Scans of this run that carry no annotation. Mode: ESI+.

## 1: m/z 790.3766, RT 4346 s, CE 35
abundant, >20%:
773.6022, 551.3523, 550.4356
less abundant, 5-20%:
753.2953, 722.3519, 721.2897, 700.7428, 671.0629, 636.9370, 598.0234, 587.0141, 521.3970, 464.7347, 459.3426, 386.3857, 365.4136
low abundance, <5%:
548.4182, 515.1848, 257.2745

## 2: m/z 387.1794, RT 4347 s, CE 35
abundant, >20%:
370.3094, 282.0715, 281.0681, 266.2226, 265.2839, 264.0514, 263.0261, 144.9635, 127.0134, 120.0350, 119.0069
less abundant, 5-20%:
298.2552, 297.3028, 246.0126, 245.0440, 233.9425, 232.9804, 202.9734, 173.1126, 145.9465, 137.0665, 128.0863

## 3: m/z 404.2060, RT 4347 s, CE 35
abundant, >20%:
388.2331

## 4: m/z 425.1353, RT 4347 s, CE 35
abundant, >20%:
407.3234, 406.3622, 379.1701, 365.3637
less abundant, 5-20%:
416.3921, 409.4641, 388.8119, 381.2646, 378.0326, 364.0337, 352.2875, 351.4083, 331.7553, 327.3368, 304.8777, 295.3435, 293.0073, 281.3256, 263.2227, 253.1884, 249.2563, 185.1495

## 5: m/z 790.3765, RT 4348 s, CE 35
abundant, >20%:
774.0117, 771.9700, 761.5906, 753.5601, 752.6044, 730.6299, 729.6382, 721.3287, 712.8867, 669.9464, 650.7134, 646.6314, 641.5003, 640.1417, 595.0160, 592.1393, 532.1711, 496.4603, 480.7988, 477.4105, 437.3368, 377.0675

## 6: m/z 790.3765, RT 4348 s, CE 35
abundant, >20%:
773.6324, 772.4846, 745.0447, 728.4173, 721.6765, 697.7873, 672.7896, 671.2944, 668.7342, 649.7687, 606.4478, 576.6546, 525.2479, 458.6718, 252.0217
less abundant, 5-20%:
733.4591, 731.5457, 602.6706, 548.2432

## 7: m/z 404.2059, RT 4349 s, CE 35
abundant, >20%:
388.1368
less abundant, 5-20%:
386.9602

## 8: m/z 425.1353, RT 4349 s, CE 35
abundant, >20%:
407.3260, 406.2294, 395.7364, 379.3138, 365.1405, 263.0357
less abundant, 5-20%:
402.2758, 371.0551, 365.8980, 322.3931, 320.7242, 315.1379, 305.1430, 297.3715, 289.1530, 273.7487, 269.2803, 251.1962, 236.2551, 235.1205, 223.1863, 178.9492

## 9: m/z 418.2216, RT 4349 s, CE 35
abundant, >20%:
387.1155
less abundant, 5-20%:
281.1234
low abundance, <5%:
369.1898, 267.0945

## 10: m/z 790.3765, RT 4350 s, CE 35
abundant, >20%:
773.4796, 772.7543, 737.5920, 731.7795, 727.8072, 708.8870, 707.3810, 706.1676, 627.8419, 555.8680, 485.2871, 409.4391
less abundant, 5-20%:
771.9506, 726.8370, 677.1010, 671.5389, 631.5120, 591.1360, 545.5619, 515.2742, 423.3062

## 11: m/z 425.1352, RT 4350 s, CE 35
abundant, >20%:
407.4081, 406.3400, 380.8886, 365.6715, 364.9063, 327.1832, 293.2933
less abundant, 5-20%:
398.2404, 392.3517, 386.9933, 385.0841, 383.8051, 379.2853, 378.4016, 371.2685, 367.4037, 331.8163, 323.2264, 312.0970, 305.1540, 271.7987, 218.9731

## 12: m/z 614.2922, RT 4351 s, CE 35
abundant, >20%:
596.1912, 595.4834, 593.0999, 589.2507, 581.5427, 572.9327, 568.1110, 553.4864, 536.3582, 509.4390, 486.0397, 451.7811, 421.3043, 415.3087, 385.0405, 374.3525
less abundant, 5-20%:
570.3243, 554.1590, 478.9835, 467.9405, 426.3268, 419.9686

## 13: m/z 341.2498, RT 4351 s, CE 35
abundant, >20%:
323.2609
less abundant, 5-20%:
247.3076
low abundance, <5%:
305.2244, 149.1015, 135.0887, 121.1329, 109.0457

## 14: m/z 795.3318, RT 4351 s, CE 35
abundant, >20%:
779.6314, 778.7001, 770.8489, 757.2215, 754.8705, 751.1877, 731.6042, 677.2139, 676.2913, 624.1622, 553.7270, 535.7543, 411.1215
less abundant, 5-20%:
766.2043, 761.1534, 632.2257, 547.4605, 447.1240, 393.2297, 350.7567, 280.2206, 250.8392

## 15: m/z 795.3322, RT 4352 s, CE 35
abundant, >20%:
409.1978
less abundant, 5-20%:
781.0804, 776.7458, 771.8002, 759.0089, 757.3426, 707.5840, 545.8170, 512.1376
low abundance, <5%:
777.3943, 706.9495, 696.1191, 691.6641, 675.2349, 665.6627, 652.5424, 647.2230, 621.0660, 583.1817, 498.2503, 457.2739, 451.4653

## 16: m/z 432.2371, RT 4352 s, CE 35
abundant, >20%:
387.1611
less abundant, 5-20%:
281.1507, 267.0198
low abundance, <5%:
414.4529, 413.3071, 369.2608, 263.0290, 126.9578

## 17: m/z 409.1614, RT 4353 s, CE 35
abundant, >20%:
289.1349
less abundant, 5-20%:
392.4605, 391.3473, 379.3069, 349.2302, 290.2365
low abundance, <5%:
380.3132, 378.6894, 374.2926, 351.2915, 350.0998, 245.1035, 229.0937

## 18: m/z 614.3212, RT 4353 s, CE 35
abundant, >20%:
605.2364, 597.4459, 595.9243, 579.3563, 567.9245, 558.2747, 554.1094, 513.5540, 497.0546, 493.9631, 411.9823, 395.2485, 355.1636
less abundant, 5-20%:
586.3153, 577.3400, 540.2827, 534.6195, 521.7150, 509.3830, 437.2020, 411.2809, 245.0565

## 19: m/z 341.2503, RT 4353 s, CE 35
abundant, >20%:
323.2776
low abundance, <5%:
305.3804, 247.3031, 135.0925, 121.1027, 108.9998

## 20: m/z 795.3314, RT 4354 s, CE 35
abundant, >20%:
409.2296
less abundant, 5-20%:
777.4763, 759.4033, 751.7697, 706.7442, 694.8033, 621.4905
low abundance, <5%:
778.4728, 737.9079, 734.7814, 734.1440, 709.4535, 675.4529, 574.9682, 398.0852, 381.3736, 349.2603

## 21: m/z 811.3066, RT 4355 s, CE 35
abundant, >20%:
793.3792, 792.2531, 780.0206, 775.3896, 764.8494, 747.9111, 745.9175, 727.1587, 622.8478, 603.1309, 596.8193, 553.0908, 541.3640, 335.2728
less abundant, 5-20%:
751.6568, 724.2018, 719.2612, 697.8351, 684.0892, 639.8289, 571.7580, 468.8108

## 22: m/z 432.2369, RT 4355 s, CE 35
abundant, >20%:
387.1317
less abundant, 5-20%:
281.1154
low abundance, <5%:
413.4452, 369.1230, 267.1501, 265.1555, 263.0854

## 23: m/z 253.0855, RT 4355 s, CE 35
abundant, >20%:
151.0473
less abundant, 5-20%:
238.1611, 235.1266, 225.0703, 217.2110, 212.0094, 206.9196, 197.0838, 174.9746, 152.1441, 129.0423
low abundance, <5%:
239.0119, 224.1212, 211.1862, 184.9327, 182.9159, 179.1426, 169.1407, 167.0944, 133.1650, 102.9995, 95.0001

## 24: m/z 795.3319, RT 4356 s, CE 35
abundant, >20%:
786.4500, 783.2569, 779.2838, 777.3134, 762.8162, 720.5591, 569.3740, 488.0781, 409.2704
less abundant, 5-20%:
778.0159, 765.0062, 759.2352, 741.3676, 738.5052, 688.8720, 675.2204, 670.1422, 644.8549, 597.4116, 538.2847, 537.3663, 435.4888

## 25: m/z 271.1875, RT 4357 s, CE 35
abundant, >20%:
253.1795
less abundant, 5-20%:
239.2771, 235.0799, 230.1053, 224.9816, 201.2119, 193.1583, 173.1802, 170.8906, 147.0355, 109.0803
low abundance, <5%:
250.2695, 243.1007, 229.1863, 211.2649, 185.2142, 182.9286, 164.9252, 158.9786, 142.9665, 141.1454, 110.9758

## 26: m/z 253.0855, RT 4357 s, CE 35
abundant, >20%:
150.9584
less abundant, 5-20%:
238.1025, 235.2103, 225.2057, 197.1233, 152.1254, 128.9661
low abundance, <5%:
239.1641, 212.0188, 195.0541, 185.2051, 182.0198, 179.1423, 102.9438

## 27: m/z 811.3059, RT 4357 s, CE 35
abundant, >20%:
794.4924, 793.0976, 785.6450, 774.8090, 719.9263, 708.1995, 684.3773, 680.0084, 677.5594, 611.2672, 516.3203, 425.3124
less abundant, 5-20%:
809.0128, 793.7861, 757.4739, 747.5032, 691.5783, 683.3572, 669.9090, 635.3210, 449.1174, 404.2928

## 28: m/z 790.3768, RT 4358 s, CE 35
abundant, >20%:
774.4660, 764.6854, 748.3350, 746.9966, 746.0359, 741.1552, 673.5815, 643.2754, 259.8568
less abundant, 5-20%:
787.9756, 783.0129, 776.3863, 756.3303, 751.8478, 717.1124, 651.1050, 596.9583, 543.2681, 464.7126, 459.2879, 452.8377, 423.3113

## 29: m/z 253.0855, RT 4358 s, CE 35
abundant, >20%:
151.0227
less abundant, 5-20%:
238.1167, 225.2651, 152.0296, 129.0854
low abundance, <5%:
235.1954, 232.0396, 226.0218, 211.0420, 197.0566, 185.1555, 179.1152

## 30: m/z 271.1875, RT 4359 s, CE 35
abundant, >20%:
253.1999
less abundant, 5-20%:
193.1859, 173.0856, 165.0965, 123.1512
low abundance, <5%:
227.1721, 225.2115, 222.9429, 213.1076, 211.1114, 209.0046, 182.9370, 147.0960, 143.1141, 129.0164, 121.0367, 77.0210

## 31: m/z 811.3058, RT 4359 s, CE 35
abundant, >20%:
797.5773, 794.5828, 793.8208, 793.1505, 788.8867, 782.0857, 774.9880, 772.9091, 759.2672, 752.8171, 750.4066, 737.2361, 721.7353, 691.0964, 681.6341, 609.0762, 514.8198, 481.0972, 426.2890, 380.1587, 360.3881, 305.0793

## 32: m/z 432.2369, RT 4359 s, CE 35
abundant, >20%:
387.1418
less abundant, 5-20%:
369.1827, 281.1218
low abundance, <5%:
414.3305, 413.3144, 267.0609, 265.2514, 262.9569, 145.0211

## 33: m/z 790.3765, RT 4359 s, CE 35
abundant, >20%:
783.4034, 774.4299, 761.0648, 756.0169, 746.5546, 745.4137, 744.2779, 714.1364, 660.9760, 536.0477
less abundant, 5-20%:
754.3912, 738.2330, 717.8834, 691.6928, 676.3869, 581.4274, 512.3468, 486.5167, 482.0328, 459.5251, 369.2476, 283.2401

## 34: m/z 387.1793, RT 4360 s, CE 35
abundant, >20%:
281.0506, 265.0795, 263.0353, 126.9912, 119.0131
less abundant, 5-20%:
369.3376, 245.0155, 233.0362, 203.0564, 144.9198, 137.0378
low abundance, <5%:
326.9019, 283.3010, 221.0107, 185.1320

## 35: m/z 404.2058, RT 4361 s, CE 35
abundant, >20%:
387.0937

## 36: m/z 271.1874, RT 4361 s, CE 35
abundant, >20%:
253.1658
less abundant, 5-20%:
229.2651, 225.1498, 215.2221, 197.1669, 193.0084, 175.0077, 169.1237, 157.1181, 154.9022, 146.8540, 137.1628, 134.8788, 81.1082
low abundance, <5%:
254.1574, 241.2110, 235.1452, 229.9880, 187.1739, 173.1241, 164.9427, 143.0598

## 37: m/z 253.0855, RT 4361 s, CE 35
abundant, >20%:
151.0246
less abundant, 5-20%:
239.1727, 238.0463, 225.2078, 197.1273, 152.0787, 128.9943
low abundance, <5%:
226.1178, 198.0622, 185.1424, 169.1608, 168.1650, 129.9571, 103.1018

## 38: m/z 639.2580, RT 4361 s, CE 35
abundant, >20%:
621.3490, 620.5738, 253.0333
less abundant, 5-20%:
630.0449, 624.1899, 617.4830, 597.9090, 597.1783, 593.7703, 561.3726, 550.4548, 505.3185, 498.8470
low abundance, <5%:
622.2750, 607.5737, 593.1248, 558.3586, 473.5367, 461.5182, 395.1072, 353.7714, 213.8735

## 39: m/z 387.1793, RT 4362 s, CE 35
abundant, >20%:
369.2835, 281.1061, 265.1254, 263.1151, 233.0169, 126.9891, 118.9547
less abundant, 5-20%:
245.1162, 222.9506, 203.1634, 145.0213, 137.0630
low abundance, <5%:
297.3668, 220.9637, 214.9894, 214.0086, 184.9812

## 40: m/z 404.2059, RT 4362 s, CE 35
abundant, >20%:
387.0457
low abundance, <5%:
385.2238, 369.0560

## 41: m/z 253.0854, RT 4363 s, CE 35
abundant, >20%:
152.0448, 150.9595
less abundant, 5-20%:
238.0971, 225.1362, 197.1614, 128.9996
low abundance, <5%:
251.2185, 211.2072, 185.1305, 179.2116, 169.1308, 167.0229

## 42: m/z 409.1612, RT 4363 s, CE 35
abundant, >20%:
391.4405, 390.4376, 289.2093
less abundant, 5-20%:
379.3057, 367.7602, 363.2259, 351.1330
low abundance, <5%:
387.8031, 381.1548, 364.0876, 350.3646, 349.1618, 315.3011, 265.1854, 252.7962, 229.0735

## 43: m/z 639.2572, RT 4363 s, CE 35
abundant, >20%:
621.3218, 620.3747, 253.2686
less abundant, 5-20%:
624.4036, 622.0483, 618.0732, 603.3414, 602.5143, 597.9415, 596.2143, 592.9277, 539.5276, 508.4399, 491.7058, 464.5072, 414.2542, 405.1711, 387.0674
low abundance, <5%:
525.4050, 495.4837, 390.3450, 249.2258

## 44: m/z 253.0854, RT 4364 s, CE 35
abundant, >20%:
151.0003
less abundant, 5-20%:
238.1588, 225.1378, 197.0696, 152.0463, 129.0263
low abundance, <5%:
184.9192, 167.0985

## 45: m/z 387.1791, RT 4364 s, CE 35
abundant, >20%:
368.9877, 281.0513, 265.1028, 262.9861, 127.0127, 119.0202
less abundant, 5-20%:
378.4032, 377.3490, 341.2511, 296.2743, 245.0961, 233.0933, 203.1027, 144.9621, 136.9341
low abundance, <5%:
324.3564, 314.3138, 266.0920, 247.1339, 222.8791, 215.0704, 184.9661

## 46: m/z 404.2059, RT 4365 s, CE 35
abundant, >20%:
387.1575
low abundance, <5%:
369.1281, 362.6750, 341.1867

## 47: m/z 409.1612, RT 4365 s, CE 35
abundant, >20%:
391.3734, 390.4119, 289.2010
less abundant, 5-20%:
379.1884, 368.2192, 351.2986, 349.2217, 237.2068
low abundance, <5%:
385.8957, 372.4100, 363.3271, 350.6532, 337.2577, 335.2584, 331.1279, 307.2370, 290.0855, 279.2747, 245.1867, 229.0367, 198.1020, 195.2310

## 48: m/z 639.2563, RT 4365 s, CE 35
abundant, >20%:
621.6425, 620.9988, 253.1439
less abundant, 5-20%:
630.3620, 625.2823, 619.1448, 618.3000, 617.6661, 602.2250, 592.7753, 583.3727, 542.2665, 478.5290, 467.5457, 387.1254
low abundance, <5%:
622.6243, 537.8801, 497.4313, 355.1468, 353.3451, 351.1000, 290.1004

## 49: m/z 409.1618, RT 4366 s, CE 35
abundant, >20%:
391.3065, 390.4205, 289.1102
less abundant, 5-20%:
373.2564, 367.8873, 351.4057, 349.3356, 321.1137
low abundance, <5%:
399.1407, 379.1003, 366.1902, 362.7156, 337.3779, 330.3845, 317.7850, 315.2761, 287.0192, 237.1756, 228.9773, 223.1031, 217.1704, 180.9561

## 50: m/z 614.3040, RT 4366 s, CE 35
abundant, >20%:
605.8961, 596.3006, 595.4090, 578.1651, 572.9297, 569.0466, 568.0190, 540.3351, 486.1709
less abundant, 5-20%:
597.9284, 597.1295, 576.6697, 575.3856, 567.4152, 533.6819, 513.5447, 490.1179, 472.4178, 381.3797, 292.9396, 265.0056, 227.0777

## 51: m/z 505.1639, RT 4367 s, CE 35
abundant, >20%:
496.9710, 487.4122, 486.3643, 476.8566, 469.3184, 459.1928, 390.0591, 253.1493
less abundant, 5-20%:
495.7735, 461.1441, 445.2270, 442.1645, 441.5178, 411.2369, 407.0671, 360.3025, 339.3364, 338.3161, 332.9986, 312.8907, 303.0148, 283.0974

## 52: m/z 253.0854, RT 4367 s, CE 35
abundant, >20%:
239.0371, 152.9429, 152.0241, 150.9634, 130.0443
less abundant, 5-20%:
239.9862, 237.2266, 226.1079, 131.0786, 128.9147
low abundance, <5%:
217.0633, 214.1500, 198.1210, 195.1676, 184.2289, 181.0334, 173.1321, 170.0343, 155.1274, 154.1960, 81.0395

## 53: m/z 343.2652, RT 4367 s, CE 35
abundant, >20%:
325.2875
less abundant, 5-20%:
307.2052

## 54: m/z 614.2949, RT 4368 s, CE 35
abundant, >20%:
605.3630, 596.4015, 595.3965, 592.1857, 568.0927, 539.1535, 514.2507, 501.4774, 493.3648, 467.6644, 361.8771, 338.2506
less abundant, 5-20%:
597.4762, 521.2941, 463.0887, 431.3256, 426.3413, 421.2310, 325.2655, 309.3213, 210.8084, 175.1478

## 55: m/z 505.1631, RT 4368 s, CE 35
abundant, >20%:
487.4884, 486.7723, 460.9836, 447.4356, 253.1633
less abundant, 5-20%:
496.4377, 478.7065, 477.1028, 470.1815, 464.0161, 461.7170, 449.1857, 446.1195, 445.3590, 444.3656, 443.4663, 431.4612, 417.4116, 407.0951, 405.6949, 309.2734, 208.9681

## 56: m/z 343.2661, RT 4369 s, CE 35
abundant, >20%:
325.3856
less abundant, 5-20%:
307.1671
low abundance, <5%:
247.2062

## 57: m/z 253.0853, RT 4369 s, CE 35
abundant, >20%:
239.1185, 153.0961, 152.0058, 150.9657
less abundant, 5-20%:
237.9475, 237.0783, 225.9908, 198.1735, 186.1071, 180.1390, 130.0213, 129.0611, 123.1330
low abundance, <5%:
227.0381, 213.2113, 183.9968, 170.9188, 168.0302, 162.0817, 146.0156, 140.9778, 109.0201

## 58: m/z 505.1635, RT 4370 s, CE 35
abundant, >20%:
487.3650, 486.5159, 458.9194, 253.1568
less abundant, 5-20%:
496.0157, 482.2770, 469.3493, 464.0916, 446.6575, 428.4669, 407.3841, 402.1914, 389.4714
low abundance, <5%:
485.4005, 417.3029, 393.2433, 348.1414, 313.3605, 310.3480, 281.2324, 250.9063, 209.2467

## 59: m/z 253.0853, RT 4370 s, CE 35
abundant, >20%:
239.1487, 152.9751, 152.0829, 150.9794
less abundant, 5-20%:
240.1293, 237.2060, 226.0689, 170.1516, 131.1043, 130.0205, 129.0453
low abundance, <5%:
227.1529, 214.1428, 210.9832, 198.1371, 191.0815, 186.1764, 180.0453, 179.1980, 155.0659, 153.9628, 108.0197

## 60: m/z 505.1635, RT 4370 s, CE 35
abundant, >20%:
488.1797, 487.2692, 485.2972, 475.6956, 442.1335, 313.1816, 254.1635, 205.2199
less abundant, 5-20%:
490.5719, 484.1073, 478.0528, 463.4396, 460.1739, 431.8669, 424.5139, 408.2981, 406.2765, 387.7399, 379.3177, 296.7564, 252.9991, 244.1752

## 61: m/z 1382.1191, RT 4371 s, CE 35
abundant, >20%:
1366.1323, 1349.6840, 724.4199

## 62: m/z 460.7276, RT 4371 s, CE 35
abundant, >20%:
443.4234, 442.3020, 439.4693, 417.3217, 414.2073, 397.4031
less abundant, 5-20%:
453.6657, 451.9673, 433.2113, 424.8639, 423.8880, 418.9709, 415.2758, 407.3114, 376.1400, 310.3493, 309.2271, 261.0387, 238.2137, 208.9890, 193.0966, 191.2036

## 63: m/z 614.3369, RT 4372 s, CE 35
abundant, >20%:
599.2502, 595.5948, 583.9896, 569.0839, 567.9044, 533.2515, 518.4957, 516.3009
less abundant, 5-20%:
596.5819, 578.3012, 573.3925, 522.2957, 483.1511, 440.3348, 425.3002, 407.4681, 376.4443, 361.1714, 349.2307, 339.2376, 325.2289, 215.2334

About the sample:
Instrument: LTQ-FT (Thermo Fisher Scientific)
Sample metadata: blank injection
Project: LC-MS analysis of parsley
